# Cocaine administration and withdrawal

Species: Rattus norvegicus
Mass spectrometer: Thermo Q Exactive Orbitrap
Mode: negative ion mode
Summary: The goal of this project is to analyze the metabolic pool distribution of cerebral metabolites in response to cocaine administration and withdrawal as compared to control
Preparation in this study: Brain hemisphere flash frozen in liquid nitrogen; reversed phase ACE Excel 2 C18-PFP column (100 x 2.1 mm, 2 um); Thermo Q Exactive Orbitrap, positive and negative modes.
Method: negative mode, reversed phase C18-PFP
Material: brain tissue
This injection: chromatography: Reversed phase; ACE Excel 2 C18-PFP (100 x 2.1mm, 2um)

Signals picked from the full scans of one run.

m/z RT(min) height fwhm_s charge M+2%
351.2 5.81 7.1e4 4 - -
259.3 5.81 6.1e4 2 1 -
394.8 5.82 5.9e4 3 1 -
394.0 5.82 4.3e4 3 - -
350.7 5.83 6.0e4 3 - -
445.4 5.85 1.1e5 33 - -
631.5 5.86 6.1e4 6 - -
356.9 5.86 4.3e4 4 - -
400.9 5.86 5.4e4 4 1 -
311.3 5.87 7.4e5 2 1 3
253.3 5.88 2.2e5 3 1 -
370.7 5.89 9.0e4 2 1 -
327.0 5.89 6.7e4 3 1 -
632.7 5.89 4.4e4 9 - -
902.3 5.89 4.0e4 14 - -
415.2 5.92 5.1e4 2 1 -
556.1 5.92 4.3e4 2 1 -
480.4 5.94 3.1e5 2 1 10
367.4 5.95 1.3e5 3 1 -
915.2 5.95 4.5e4 5 - -
285.3 5.96 2.2e5 2 1 3
303.3 5.96 2.0e5 2 1 4
391.2 5.97 2.1e5 3 1 7
659.6 5.97 1.0e5 8 - -
377.0 5.97 8.9e4 3 1 5
409.1 5.97 5.4e4 2 1 -
317.3 5.97 4.4e4 2 - -
420.3 5.97 5.5e4 2 - -
976.1 5.97 4.7e4 3 1 -
964.9 5.98 9.1e4 4 - -
311.4 5.99 4.7e4 4 1 -
582.1 6.00 1.4e5 2 1 8
596.0 6.00 1.3e5 3 1 8
660.6 6.00 8.1e4 17 - -
396.8 6.00 1.8e5 3 1 8
874.7 6.00 5.7e4 5 - -
279.3 6.01 4.6e5 2 1 -
352.9 6.01 1.6e5 3 1 -
876.4 6.01 1.4e5 19 - -
979.3 6.01 4.4e4 4 - -
